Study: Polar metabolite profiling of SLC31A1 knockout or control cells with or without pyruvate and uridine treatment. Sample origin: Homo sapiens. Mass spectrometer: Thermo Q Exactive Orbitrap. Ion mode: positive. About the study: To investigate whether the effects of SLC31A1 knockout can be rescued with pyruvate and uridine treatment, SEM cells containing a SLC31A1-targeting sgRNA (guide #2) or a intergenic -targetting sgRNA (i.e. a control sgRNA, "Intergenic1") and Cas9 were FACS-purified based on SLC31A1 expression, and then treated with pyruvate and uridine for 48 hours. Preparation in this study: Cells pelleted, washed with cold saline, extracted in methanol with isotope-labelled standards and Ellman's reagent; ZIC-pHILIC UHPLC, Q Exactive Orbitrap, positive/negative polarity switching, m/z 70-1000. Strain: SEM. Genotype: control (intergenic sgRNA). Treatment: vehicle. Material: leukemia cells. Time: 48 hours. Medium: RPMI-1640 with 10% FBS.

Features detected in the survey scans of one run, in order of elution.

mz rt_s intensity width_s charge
798.743 1094 1.5e5 12 -
144.973 1094 1.3e5 18 -
944.721 1094 1.3e5 10 -
854.732 1094 1.1e5 12 -
458.874 1094 9.7e4 10 -
189.196 1094 8.6e4 113 -
504.811 1094 7.5e4 9 -
794.796 1094 7.1e4 12 -
442.835 1094 7.1e4 9 -
420.853 1094 6.6e4 10 -
234.077 1094 4.5e4 13 -
330.876 1096 2.4e5 16 -
938.719 1096 8.7e4 12 -
792.735 1096 8.6e4 6 -
876.715 1096 8.5e4 7 -
482.855 1096 6.5e4 15 -
570.781 1096 5.1e4 9 -
328.880 1096 4.8e4 21 -
584.756 1097 3.3e5 12 -
646.754 1097 1.5e5 12 -
336.871 1097 1.4e5 15 -
374.891 1097 1.1e5 18 -
916.737 1097 1.0e5 13 -
752.713 1097 8.7e4 10 -
690.716 1097 8.1e4 20 -
814.718 1097 8.0e4 10 -
226.910 1097 7.9e4 12 -
586.755 1097 5.8e4 10 -
452.320 1097 5.5e4 21 -
130.159 1097 5.5e4 108 -
75.055 1097 5.0e4 108 -
544.856 1097 4.3e4 12 -
230.908 1097 4.0e4 9 -
496.830 1099 3.9e5 14 -
518.786 1099 3.3e5 15 -
558.828 1099 2.9e5 23 -
602.793 1099 1.9e5 13 -
562.774 1099 1.9e5 13 -
540.794 1099 1.9e5 13 -
600.731 1099 1.9e5 21 -
624.772 1099 1.7e5 13 -
708.753 1099 1.7e5 10 -
748.768 1099 1.7e5 15 -
128.993 1099 1.6e5 6 -
228.196 1099 1.3e5 119 -
624.746 1099 1.1e5 12 -
770.751 1099 1.1e5 13 -
724.728 1099 1.1e5 21 -
668.738 1099 1.1e5 9 -
496.766 1099 1.1e5 20 -
171.138 1099 8.8e4 108 -
642.808 1099 8.7e4 16 -
122.945 1099 8.4e4 20 -
706.690 1099 8.1e4 12 -
452.814 1099 7.2e4 14 -
155.045 1099 6.7e4 108 -
520.811 1099 5.9e4 6 -
520.785 1099 5.0e4 15 -
137.071 1099 4.9e4 104 -
96.044 1099 4.5e4 108 -
808.709 1099 4.5e4 17 -
836.696 1099 4.5e4 9 -
157.134 1099 4.0e4 43 -
296.130 1099 3.5e4 12 -
456.811 1100 3.9e5 13 -
518.812 1100 2.7e5 17 -
580.811 1100 2.5e5 14 -
664.792 1100 2.2e5 12 -
686.770 1100 2.1e5 13 -
534.761 1100 1.8e5 14 -
596.786 1100 1.8e5 21 -
240.886 1100 1.7e5 23 -
534.786 1100 1.4e5 23 -
786.727 1100 1.2e5 8 -
578.748 1100 1.1e5 18 -
346.849 1100 9.5e4 12 -
832.754 1100 9.1e4 13 -
196.938 1100 8.9e4 32 -
684.707 1100 8.3e4 17 -
498.828 1100 7.6e4 15 -
658.784 1100 7.4e4 18 -
222.917 1100 5.9e4 35 -
436.827 1100 4.8e4 20 -
113.071 1100 4.6e4 111 -
75.100 1100 4.6e4 16 -
270.900 1100 4.6e4 15 -
458.810 1100 4.3e4 18 -
393.289 1100 3.8e4 101 -
114.055 1100 3.3e4 102 -
129.139 1102 3.9e5 121 -
144.922 1102 3.2e5 12 -
574.802 1102 2.2e5 18 -
472.785 1102 2.0e5 21 -
702.745 1102 1.5e5 23 -
618.764 1102 1.2e5 23 -
764.743 1102 1.2e5 15 -
556.765 1102 1.2e5 21 -
640.746 1102 1.1e5 21 -
726.789 1102 8.9e4 18 -
144.975 1102 8.7e4 24 -
474.847 1102 7.4e4 11 -
576.802 1102 6.9e4 15 -
560.826 1102 6.7e4 18 -
330.863 1102 6.6e4 17 -
512.739 1102 6.2e4 18 -
864.698 1102 6.2e4 20 -
514.802 1102 6.1e4 17 -
151.096 1102 6.1e4 23 -
490.822 1102 6.0e4 14 -
160.955 1102 5.6e4 18 -
399.249 1102 5.6e4 107 -
308.881 1102 5.5e4 29 -
762.680 1102 5.0e4 24 -
141.066 1102 5.0e4 110 -
768.690 1102 5.0e4 15 -
153.066 1102 4.5e4 24 -
852.670 1102 4.3e4 12 -
682.761 1102 3.4e4 18 -
115.050 1102 2.7e4 8 -
412.846 1103 3.1e5 20 -
244.883 1103 2.6e5 21 -
450.803 1103 2.2e5 18 -
344.838 1103 1.9e5 20 -
284.875 1103 1.8e5 20 -
444.769 1103 1.7e5 21 -
160.896 1103 1.4e5 21 -
680.762 1103 1.4e5 21 -
352.844 1103 1.2e5 20 -
430.792 1103 1.2e5 20 -
144.880 1103 1.1e5 29 -
662.729 1103 9.9e4 26 -
718.720 1103 9.8e4 23 -
444.794 1103 8.0e4 17 -
656.721 1103 7.9e4 18 -
368.818 1103 7.1e4 21 -
742.765 1103 7.0e4 17 -
149.071 1103 6.8e4 32 -
870.707 1103 6.6e4 26 -
160.847 1103 6.1e4 21 -
100.112 1103 6.0e4 110 -
246.881 1103 5.4e4 9 -
212.912 1103 4.7e4 14 -
602.729 1103 4.3e4 23 -
778.654 1103 3.9e4 12 -
186.924 1103 3.8e4 12 -
366.820 1105 3.8e5 20 -
202.892 1105 3.7e5 23 -
80.954 1105 3.0e5 23 -
510.741 1105 1.9e5 21 -
612.755 1105 1.1e5 17 -
550.735 1105 9.0e4 20 -
678.699 1105 8.0e4 20 -
306.882 1105 7.9e4 21 -
740.702 1105 7.5e4 20 -
640.720 1105 5.3e4 15 -
766.742 1105 5.3e4 15 -
430.818 1105 5.1e4 15 -
948.679 1105 4.8e4 14 -
536.785 1105 4.5e4 18 -
620.762 1105 3.7e4 14 -
163.075 1105 3.5e4 44 -
566.731 1105 2.8e4 15 -
96.928 1106 2.6e5 24 -
512.804 1106 2.0e5 23 -
428.820 1106 1.7e5 20 -
590.777 1106 1.0e5 17 -
488.759 1106 9.6e4 18 -
466.776 1106 9.2e4 18 -
696.736 1106 8.7e4 20 -
528.778 1106 8.5e4 20 -
202.918 1106 7.2e4 32 -
180.871 1106 6.6e4 18 -
414.845 1106 6.4e4 15 -
460.743 1106 6.0e4 14 -
138.919 1106 5.8e4 20 -
886.681 1106 5.6e4 24 -
756.671 1106 5.2e4 15 -
650.711 1106 4.4e4 20 -
338.804 1108 3.5e5 17 -
404.776 1108 2.5e5 18 -
260.857 1108 1.8e5 18 -
160.895 1108 1.6e5 17 -
164.898 1108 1.4e5 21 -
382.794 1108 1.3e5 20 -
300.810 1108 1.2e5 18 -
340.802 1108 9.7e4 17 -
616.701 1108 9.5e4 24 -
634.738 1108 8.6e4 18 -
406.774 1108 7.6e4 18 -
550.760 1108 7.3e4 18 -
734.695 1108 6.7e4 15 -
446.767 1108 6.3e4 12 -
420.750 1108 6.0e4 14 -
572.740 1108 5.6e4 18 -
632.675 1108 5.4e4 17 -
354.779 1108 5.3e4 12 -
232.841 1108 5.3e4 12 -
610.692 1108 5.0e4 9 -
566.706 1108 4.7e4 17 -
474.783 1108 4.6e4 18 -
160.957 1108 4.1e4 14 -
143.154 1108 4.1e4 71 -
552.734 1108 3.9e4 18 -
504.734 1108 3.8e4 12 -
656.695 1108 3.6e4 17 -
880.673 1108 3.5e4 12 -
774.701 1108 3.5e4 18 -
614.753 1108 3.4e4 17 -
429.238 1108 3.4e4 24 -
238.891 1108 3.3e4 17 -
468.774 1108 3.0e4 9 -
143.082 1108 2.7e4 95 -
160.907 1109 8.8e4 21 -
160.910 1109 5.8e4 17 -
360.813 1109 5.4e4 15 -
628.729 1109 5.3e4 14 -
250.051 1109 5.2e4 24 -
700.681 1109 4.8e4 23 -
672.695 1109 4.8e4 14 -
384.793 1109 4.4e4 14 -
286.835 1109 3.1e4 11 -
526.715 1111 7.8e4 21 -
802.701 1111 6.2e4 20 -
241.155 1111 5.1e4 105 -
712.710 1111 5.0e4 9 -
162.896 1111 4.5e4 23 -
818.674 1111 3.9e4 21 -
552.760 1111 2.9e4 11 -
146.931 1113 1.4e5 8 -
218.866 1113 1.3e5 17 -
279.158 1113 7.3e4 111 -
138.055 1113 4.2e4 101 -
269.099 1113 4.1e4 102 -
129.066 1113 3.4e4 96 -
592.775 1113 3.0e4 8 -
167.154 1113 2.7e4 49 -
123.055 1114 1.4e5 98 -
262.855 1114 4.5e4 17 -
136.022 1114 4.2e4 102 -
276.831 1114 3.8e4 14 -
128.034 1114 3.1e4 90 -
114.066 1114 2.9e4 11 -
208.060 1114 2.8e4 90 -
234.077 1116 3.1e4 56 -
784.662 1116 3.0e4 21 -
179.064 1116 2.9e4 37 -
156.945 1117 7.7e4 40 -
144.923 1119 1.3e5 9 -
250.988 1119 3.3e4 84 -
836.697 1119 3.2e4 45 -
313.143 1120 3.8e4 92 -
135.102 1120 3.5e4 98 -
520.785 1120 2.9e4 31 -
217.106 1120 2.9e4 11 -
124.039 1120 2.7e4 25 -
279.093 1120 2.6e4 75 -
162.055 1122 4.8e4 99 -
970.663 1122 3.0e4 12 -
168.085 1122 3.0e4 87 -
228.232 1122 2.6e4 83 -
852.670 1122 2.5e4 20 -
172.116 1123 3.0e4 93 -
690.716 1125 4.9e4 34 -
128.916 1125 3.6e4 23 -
177.066 1125 3.3e4 92 -
296.131 1125 3.2e4 87 -
206.943 1125 2.9e4 50 -
792.734 1125 2.5e4 40 -
464.881 1126 6.9e4 34 -
84.044 1126 4.0e4 92 -
184.073 1126 3.4e4 99 -
954.688 1129 2.5e4 47 -
424.863 1131 1.1e5 36 -
630.780 1131 6.3e4 28 -
546.805 1131 5.8e4 36 -
652.765 1131 4.5e4 34 -
900.763 1131 3.8e4 30 -
398.845 1131 3.5e4 37 -
814.719 1131 3.3e4 39 -
159.186 1131 3.2e4 95 -
236.922 1131 2.7e4 39 -
502.812 1133 1.3e5 37 -
568.782 1133 1.3e5 34 -
530.829 1133 4.3e4 28 -
592.827 1133 4.1e4 28 -
754.777 1133 3.9e4 30 -
736.746 1133 3.8e4 36 -
938.721 1133 3.8e4 36 -
122.006 1133 3.0e4 59 -
798.745 1133 2.9e4 26 -
820.728 1133 2.6e4 31 -
380.873 1134 3.2e5 31 -
446.845 1134 2.2e5 30 -
486.838 1134 1.1e5 28 -
486.864 1134 7.4e4 30 -
692.779 1134 6.8e4 30 -
608.776 1134 5.8e4 33 -
714.762 1134 5.5e4 30 -
508.846 1134 5.3e4 28 -
314.902 1134 4.6e4 33 -
854.733 1134 4.3e4 37 -
116.071 1134 3.5e4 96 -
709.784 1134 3.0e4 16 -
147.055 1134 2.9e4 96 -
804.755 1134 2.6e4 26 -
838.758 1136 3.6e4 25 -
984.743 1136 2.9e4 26 -
436.840 1136 2.9e4 36 -
670.801 1137 6.6e4 39 -
676.804 1137 4.1e4 22 -
552.811 1139 9.0e4 26 -
570.844 1139 6.9e4 28 -
674.741 1139 5.5e4 25 -
548.866 1139 4.7e4 31 -
654.826 1139 4.5e4 23 -
636.790 1139 3.2e4 26 -
816.781 1139 3.1e4 36 -
916.738 1139 3.0e4 33 -
632.843 1140 5.0e4 28 -
614.806 1140 3.8e4 23 -
286.928 1140 3.6e4 44 -
716.824 1140 3.5e4 26 -
698.788 1140 3.4e4 26 -
922.746 1140 3.2e4 33 -
208.154 1142 4.2e4 95 -
163.033 1142 2.7e4 80 -
160.016 1143 2.7e4 70 -
371.314 1145 2.8e4 30 -
378.878 1145 2.6e4 20 -
152.047 1148 1.5e5 110 -
358.879 1148 2.6e4 34 -
90.055 1150 3.8e4 96 -
245.233 1150 3.0e4 89 -
155.081 1151 6.1e4 107 -
480.817 1157 2.6e4 50 -
115.050 1159 2.8e4 68 -
159.113 1159 2.6e4 73 -
144.066 1162 2.6e4 93 -
88.076 1164 2.0e5 39 -
308.881 1164 4.3e4 55 -
234.922 1165 2.7e4 41 -
190.107 1167 4.4e4 96 -
414.846 1167 3.0e4 48 -
202.918 1172 6.8e4 50 1
374.853 1173 3.1e4 59 -
242.910 1176 4.7e4 53 -
322.878 1176 2.8e4 47 -
191.128 1178 1.5e5 127 -
172.133 1178 9.2e4 107 -
125.038 1179 3.4e4 80 -
194.085 1184 3.2e4 92 -
102.013 1184 3.1e4 59 -
193.134 1184 2.6e4 72 -
226.937 1186 5.7e4 61 -
312.900 1187 5.5e4 33 -
292.908 1190 4.2e4 73 -
257.038 1190 3.6e4 28 -
340.914 1192 2.8e4 23 -
315.969 1193 9.6e4 22 -
218.949 1193 7.9e4 52 -
400.855 1193 3.2e4 28 -
360.863 1193 3.1e4 25 -
296.925 1195 1.5e5 27 -
378.872 1195 7.6e4 31 -
362.897 1195 5.3e4 36 -
139.050 1195 4.4e4 107 -
300.896 1195 3.5e4 39 -
164.930 1195 3.3e4 33 -
143.040 1197 2.8e5 59 -
239.139 1197 1.9e5 96 1
123.040 1197 1.8e5 83 -
182.077 1197 1.5e5 67 -
179.061 1197 1.3e5 59 -
186.944 1197 9.5e4 31 -
244.190 1197 9.4e4 107 -
137.050 1197 8.1e4 59 -
297.959 1197 7.9e4 19 -
119.040 1197 7.7e4 59 -
239.027 1197 5.9e4 38 -
438.839 1197 5.4e4 23 -
219.983 1197 4.7e4 31 -
188.176 1197 4.4e4 27 -
215.028 1197 4.0e4 33 -
293.004 1197 3.8e4 22 -
394.846 1197 2.8e4 28 -
216.011 1197 2.7e4 34 -
200.088 1197 2.6e4 73 -
161.050 1198 2.8e5 63 -
197.017 1198 1.3e5 38 -
226.180 1198 1.1e5 113 -
221.017 1198 8.2e4 33 -
351.936 1198 7.2e4 14 -
390.876 1198 7.1e4 23 -
274.994 1198 6.7e4 19 -
273.960 1198 6.2e4 20 -
139.018 1198 6.2e4 72 -
375.936 1198 4.9e4 14 -
452.880 1198 4.0e4 9 -
176.092 1198 3.3e4 96 -
454.814 1198 3.1e4 22 -
460.821 1198 3.0e4 36 -
120.023 1198 2.8e4 63 -
378.899 1198 2.8e4 16 -
